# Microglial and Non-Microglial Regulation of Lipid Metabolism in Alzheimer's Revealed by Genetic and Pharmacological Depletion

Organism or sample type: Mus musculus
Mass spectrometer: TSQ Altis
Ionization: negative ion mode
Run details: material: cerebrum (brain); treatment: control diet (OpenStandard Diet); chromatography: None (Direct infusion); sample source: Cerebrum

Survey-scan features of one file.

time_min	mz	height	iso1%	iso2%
0.15	784.0	7.5e4	-	-
0.15	627.7	7.0e4	-	-
0.15	736.8	6.4e4	-	-
0.15	961.6	6.4e4	-	-
0.15	626.8	5.6e4	-	-
0.15	984.7	4.1e4	84	-
0.15	947.6	3.7e4	88	-
0.15	814.1	3.7e4	-	-
0.15	971.6	3.3e4	-	-
0.15	530.9	2.5e4	-	-
0.16	877.5	8.0e4	-	-
0.16	868.9	6.7e4	-	-
0.16	523.6	6.6e4	-	-
0.16	829.3	6.5e4	-	-
0.16	637.7	5.7e4	-	-
0.16	718.3	5.4e4	-	-
0.16	627.2	5.4e4	-	-
0.16	714.7	4.3e4	-	-
0.16	983.6	3.5e4	-	-
0.16	653.9	3.4e4	-	-
0.16	993.1	3.1e4	-	-
0.16	913.1	3.0e4	-	-
0.16	914.4	2.8e4	-	-
0.17	691.8	7.7e4	-	-
0.17	685.8	5.6e4	-	-
0.17	832.1	5.5e4	-	-
0.17	957.6	5.4e4	93	-
0.17	763.4	5.1e4	-	-
0.17	855.3	4.4e4	-	-
0.17	528.0	4.3e4	-	-
0.17	963.7	4.3e4	94	-
0.17	533.4	4.0e4	-	-
0.17	996.6	4.0e4	-	-
0.17	924.2	2.8e4	-	-
0.17	950.3	2.2e4	-	-
0.18	705.4	6.9e4	-	-
0.18	655.9	6.9e4	-	-
0.18	760.8	6.7e4	-	-
0.18	715.2	6.4e4	-	-
0.18	611.4	5.9e4	-	-
0.18	621.2	5.7e4	-	-
0.18	713.8	5.5e4	-	-
0.18	656.6	5.3e4	-	-
0.18	653.6	4.7e4	-	-
0.18	514.4	7.6e4	-	-
0.18	799.4	6.0e4	70	-
0.18	951.7	5.2e4	-	-
0.18	823.2	5.0e4	-	-
0.18	976.4	4.3e4	-	-
0.18	938.5	4.2e4	-	-
0.18	856.9	4.1e4	-	-
0.18	991.3	4.0e4	-	-
0.18	901.5	3.1e4	-	-
0.19	639.4	7.0e4	-	-
0.19	653.2	6.5e4	-	-
0.19	933.6	6.4e4	-	-
0.19	684.9	5.9e4	-	-
0.19	830.1	5.5e4	-	-
0.19	672.5	5.4e4	-	-
0.19	874.0	5.0e4	-	-
0.19	842.2	4.8e4	-	-
0.19	666.9	4.4e4	-	-
0.19	999.5	4.2e4	-	-
0.19	945.5	4.1e4	88	-
0.19	988.9	3.8e4	-	-
0.19	956.9	3.5e4	-	-
0.19	994.2	3.5e4	-	-
0.20	734.1	7.4e4	-	-
0.20	928.5	7.2e4	-	-
0.20	958.0	6.6e4	-	-
0.20	690.8	6.4e4	-	-
0.20	714.2	6.3e4	-	-
0.20	853.6	6.3e4	-	-
0.20	867.7	6.2e4	-	-
0.20	827.8	5.6e4	-	-
0.20	731.6	5.6e4	-	-
0.20	907.7	5.2e4	-	-
0.20	605.2	5.1e4	-	-
0.20	645.8	4.9e4	-	-
0.20	638.4	4.4e4	-	-
0.20	942.1	4.4e4	-	-
0.20	949.8	4.2e4	-	-
0.20	967.1	3.9e4	-	-
0.20	911.2	3.8e4	-	-
0.20	935.6	2.9e4	-	-
0.21	505.0	9.7e4	-	-
0.21	743.6	9.6e4	-	-
0.21	712.2	7.6e4	-	-
0.21	713.4	7.1e4	-	-
0.21	620.6	6.9e4	-	-
0.21	919.5	6.3e4	-	-
0.21	590.8	6.3e4	-	-
0.21	704.0	6.1e4	-	-
0.21	873.0	5.4e4	-	-
0.21	828.5	5.3e4	-	-
0.21	896.0	5.0e4	-	-
0.21	972.0	4.9e4	-	-
0.21	597.6	4.7e4	-	-
0.21	614.4	4.6e4	-	-
0.21	947.9	3.8e4	-	-
0.21	981.4	3.3e4	-	-
0.21	854.1	3.1e4	-	-
0.22	572.7	9.0e4	-	-
0.22	669.1	8.8e4	57	-
0.22	754.9	7.5e4	-	-
0.22	738.2	6.7e4	-	-
0.22	500.2	5.9e4	-	-
0.22	899.6	5.1e4	88	-
0.22	571.3	4.8e4	-	-
0.22	936.0	4.5e4	-	-
0.22	531.4	4.4e4	-	-
0.22	510.0	4.0e4	-	-
0.23	598.6	8.5e4	-	-
0.23	609.7	6.6e4	-	-
0.23	593.1	5.7e4	-	-
0.23	648.0	5.4e4	-	-
0.23	944.7	5.2e4	-	-
0.23	923.0	4.5e4	-	-
0.23	927.2	4.3e4	-	-
0.23	989.8	3.3e4	-	-
0.23	735.2	8.7e4	-	-
0.23	761.2	8.7e4	-	-
0.23	918.3	7.9e4	-	-
0.23	732.6	7.4e4	75	-
0.23	978.5	6.3e4	90	-
0.23	599.7	6.3e4	-	-
0.23	748.0	6.2e4	-	-
0.23	603.6	6.0e4	-	-
0.23	507.2	5.4e4	-	-
0.23	932.6	5.2e4	-	-
0.23	962.2	4.7e4	-	-
0.23	987.6	3.4e4	-	-
0.24	721.1	8.3e4	-	-
0.24	591.4	7.6e4	-	-
0.24	616.2	7.5e4	-	-
0.24	624.1	6.9e4	-	-
0.24	697.0	6.2e4	-	-
0.24	908.7	5.5e4	-	-
0.24	933.9	5.4e4	-	-
0.24	640.8	5.3e4	-	-
0.24	916.1	5.1e4	-	-
0.24	954.4	4.6e4	-	-
0.24	971.2	4.5e4	-	-
0.24	976.0	3.3e4	-	-
0.24	989.4	2.8e4	-	-
0.25	756.1	8.5e4	-	-
0.25	666.6	8.3e4	-	-
0.25	935.1	7.2e4	-	-
0.25	718.6	6.2e4	-	-
0.25	646.1	5.7e4	-	-
0.25	884.4	5.6e4	-	-
0.25	607.9	5.5e4	-	-
0.25	908.3	2.9e4	-	-
0.26	710.2	1.4e5	-	-
0.26	598.9	1.3e5	-	-
0.26	739.4	9.4e4	56	-
0.26	701.1	9.1e4	-	-
0.26	671.7	8.6e4	56	-
0.26	663.1	8.5e4	-	-
0.26	713.7	7.7e4	-	-
0.26	782.9	6.9e4	-	-
0.26	968.5	6.6e4	-	-
0.26	631.4	6.5e4	63	-
0.26	939.7	5.5e4	-	-
0.26	965.1	5.1e4	-	-
0.26	905.2	4.4e4	-	-
0.26	941.5	4.4e4	-	-
0.26	966.4	4.3e4	-	-
0.26	509.5	4.2e4	-	-
0.26	992.9	2.7e4	-	-
0.27	727.8	1.2e5	-	-
0.27	875.4	9.0e4	-	-
0.27	664.9	8.0e4	-	-
0.27	603.3	7.7e4	-	-
0.27	645.1	7.3e4	-	-
0.27	755.4	7.3e4	-	-
0.27	589.3	7.0e4	-	-
0.27	731.2	6.8e4	-	-
0.27	634.2	6.6e4	-	-
0.27	510.8	6.2e4	-	-
0.27	650.3	6.0e4	-	-
0.27	873.4	5.6e4	-	-
0.27	852.0	5.2e4	-	-
0.27	967.3	5.2e4	-	-
0.27	927.5	4.8e4	-	-
0.27	960.1	4.7e4	-	-
0.27	912.3	4.7e4	-	-
0.28	990.8	8.6e4	-	-
0.28	698.9	8.4e4	-	-
0.28	964.4	8.1e4	-	-
0.28	799.7	7.7e4	-	-
0.28	670.8	6.4e4	-	-
0.28	937.5	4.8e4	-	-
0.28	997.4	3.4e4	-	-
0.28	615.7	9.5e4	-	-
0.28	762.8	8.6e4	-	-
0.28	986.6	7.6e4	-	-
0.28	963.3	7.3e4	-	-
0.28	704.9	7.1e4	-	-
0.28	725.3	7.0e4	-	-
0.28	604.2	6.7e4	-	-
0.28	706.4	6.5e4	-	-
0.28	724.1	6.4e4	-	-
0.28	938.0	6.2e4	-	-
0.28	613.1	5.6e4	-	-
0.28	898.4	5.5e4	-	-
0.28	806.0	5.5e4	-	-
0.28	875.9	4.8e4	-	-
0.28	998.1	4.5e4	-	-
0.28	996.8	4.4e4	-	-
0.28	914.8	4.4e4	-	-
0.28	900.2	4.1e4	-	-
0.29	685.7	1.0e5	-	-
0.29	655.4	1.0e5	-	-
0.29	735.7	9.0e4	-	-
0.29	738.1	8.2e4	-	-
0.29	642.9	6.8e4	-	-
0.29	628.3	6.6e4	-	-
0.29	691.6	6.2e4	-	-
0.29	770.0	6.2e4	-	-
0.29	858.4	6.1e4	-	-
0.29	922.1	4.9e4	-	-
0.29	953.9	4.6e4	70	-
0.30	764.5	1.1e5	-	-
0.30	675.4	1.0e5	-	-
0.30	853.6	8.5e4	-	-
0.30	817.0	8.4e4	-	-
0.30	512.7	8.0e4	-	-
0.30	569.7	7.6e4	-	-
0.30	661.4	7.5e4	-	-
0.30	620.9	5.9e4	-	-
0.30	906.3	5.4e4	-	-
0.30	712.0	5.2e4	-	-
0.30	957.5	4.1e4	-	-
0.30	973.2	4.0e4	-	-
0.30	977.4	3.9e4	-	-
0.30	931.8	3.7e4	-	-
0.31	586.0	1.2e5	-	-
0.31	641.4	9.0e4	-	-
0.31	528.7	8.6e4	-	-
0.31	638.0	8.1e4	-	-
0.31	624.6	7.9e4	-	-
0.31	859.5	7.6e4	-	-
0.31	637.1	7.4e4	-	-
0.31	505.7	7.1e4	-	-
0.31	978.2	6.3e4	-	-
0.31	715.1	6.3e4	-	-
0.31	900.7	6.3e4	-	-
0.31	664.5	6.0e4	-	-
0.31	990.3	5.8e4	97	-
0.31	988.6	4.5e4	-	-
0.31	903.2	3.9e4	-	-
0.31	896.3	3.5e4	-	-
0.32	726.4	1.8e5	-	-
0.32	594.6	1.2e5	-	-
0.32	745.2	1.1e5	-	-
0.32	763.6	1.0e5	-	-
0.32	526.4	8.8e4	-	-
0.32	723.5	8.5e4	-	-
0.32	952.6	8.4e4	-	-
0.32	894.0	8.3e4	-	-
0.32	801.0	8.2e4	-	-
0.32	883.1	7.4e4	-	-
0.32	942.5	7.2e4	-	-
0.32	914.4	7.0e4	-	-
0.32	969.6	6.7e4	98	-
0.32	608.6	6.5e4	-	-
0.32	926.6	6.1e4	-	-
0.32	980.9	5.8e4	-	-
0.32	610.5	5.5e4	-	-
0.32	633.7	5.4e4	-	-
0.32	982.7	4.9e4	-	-
0.32	987.0	4.5e4	-	-
0.32	999.5	4.3e4	-	-
0.32	991.7	4.1e4	-	-
0.32	511.1	2.8e4	-	-
0.33	762.1	1.1e5	-	-
0.33	752.0	1.0e5	-	-
0.33	688.8	1.0e5	-	-
0.33	590.6	9.0e4	-	-
0.33	802.7	8.8e4	-	-
0.33	705.2	8.2e4	-	-
0.33	682.1	8.0e4	-	-
0.33	700.1	7.0e4	-	-
0.33	640.7	6.7e4	-	-
0.33	905.8	6.5e4	-	-
0.33	925.4	5.6e4	-	-
0.33	855.3	5.2e4	-	-
0.33	928.0	4.1e4	-	-
0.33	995.9	3.6e4	-	-
0.33	672.6	9.8e4	-	-
0.33	761.2	9.6e4	-	-
0.33	583.8	8.5e4	-	-
0.33	729.3	8.4e4	-	-
0.33	615.2	8.0e4	-	-
0.33	674.3	7.3e4	-	-
0.33	829.6	6.6e4	-	-
0.33	683.1	6.5e4	-	-
0.33	800.2	6.4e4	-	-
0.33	871.6	6.1e4	-	-
0.33	782.5	5.6e4	-	-
0.33	853.2	4.2e4	-	-
0.33	911.8	4.2e4	-	-
0.34	515.7	1.3e5	-	-
0.34	763.7	1.0e5	-	-
0.34	627.9	8.6e4	-	-
0.34	657.8	8.3e4	-	-
0.34	596.7	7.7e4	-	-
0.34	631.3	7.5e4	-	-
0.34	831.0	7.3e4	-	-
0.34	706.0	6.1e4	-	-
0.34	784.2	5.7e4	-	-
0.34	951.8	4.6e4	-	-
0.34	895.5	4.4e4	-	-
0.34	950.8	4.4e4	-	-
0.35	521.7	1.2e5	-	-
0.35	651.2	1.1e5	-	-
0.35	643.9	1.0e5	-	-
0.35	867.5	9.7e4	-	-
0.35	797.9	9.5e4	-	-
0.35	663.4	8.6e4	-	-
0.35	675.8	8.5e4	-	-
0.35	589.8	8.0e4	-	-
0.35	856.5	7.4e4	-	-
0.35	871.1	7.3e4	-	-
0.35	626.4	6.8e4	-	-
0.35	529.7	6.1e4	-	-
0.35	624.0	5.8e4	-	-
0.35	937.3	5.6e4	-	-
0.35	912.2	5.1e4	-	-
0.35	919.6	4.7e4	-	-
0.36	580.6	1.3e5	-	-
0.36	807.3	8.4e4	-	-
0.36	691.8	8.0e4	-	-
0.36	625.5	7.8e4	-	-
0.36	676.7	7.4e4	-	-
0.36	592.6	7.3e4	-	-
0.36	897.7	6.8e4	-	-
0.36	830.1	6.0e4	-	-
0.36	594.1	5.6e4	-	-
0.36	929.4	5.3e4	-	-
0.36	996.3	4.2e4	-	-
0.37	742.5	1.4e5	-	-
0.37	818.6	1.2e5	-	-
0.37	549.7	1.1e5	-	-
0.37	722.2	1.0e5	-	-
0.37	692.3	9.6e4	-	-
0.37	780.3	8.7e4	-	-
0.37	695.3	8.5e4	-	-
0.37	924.5	8.2e4	-	-
0.37	601.2	7.4e4	-	-
0.37	883.9	7.2e4	-	-
0.37	934.6	5.6e4	-	-
0.37	999.2	4.9e4	-	-
0.37	944.9	4.0e4	-	-
0.37	953.2	3.6e4	-	-
0.38	746.8	1.2e5	-	-
0.38	713.0	1.2e5	-	-
0.38	660.4	1.1e5	-	-
0.38	614.1	1.1e5	-	-
0.38	656.8	1.0e5	-	-
0.38	827.3	8.2e4	-	-
0.38	873.1	7.3e4	-	-
0.38	874.6	6.6e4	-	-
0.38	624.9	6.2e4	-	-
0.38	940.5	6.0e4	91	-
0.38	987.4	5.4e4	-	-
0.38	877.0	5.3e4	-	-
0.38	506.1	5.2e4	-	-
0.38	955.0	3.9e4	-	-
0.38	679.4	1.4e5	67	-
0.38	730.6	1.3e5	-	-
0.38	667.4	9.1e4	-	-
0.38	782.1	9.1e4	-	-
0.38	689.6	8.2e4	-	-
0.38	663.9	8.2e4	-	-
0.38	721.1	7.8e4	-	-
0.38	917.5	7.5e4	-	-
0.38	959.9	6.9e4	-	-
0.38	855.6	5.9e4	-	-
0.38	910.4	5.5e4	-	-
0.38	989.8	5.0e4	-	-
0.38	976.2	4.7e4	-	-
0.38	997.0	4.2e4	-	-
0.38	946.4	4.1e4	-	-
0.39	677.8	1.1e5	-	-
0.39	716.9	8.9e4	-	-
0.39	974.5	8.0e4	-	-
0.39	657.4	7.5e4	-	-
0.39	985.1	6.4e4	-	-
0.39	999.6	6.0e4	-	-
0.39	591.7	5.7e4	-	-
0.39	964.1	5.5e4	-	-
0.39	977.8	5.4e4	-	-
0.39	895.2	4.0e4	-	-
0.40	662.3	1.2e5	-	-
0.40	673.0	9.9e4	-	-
0.40	569.5	8.4e4	-	-
0.40	895.8	7.5e4	64	-
0.40	646.0	7.0e4	-	-
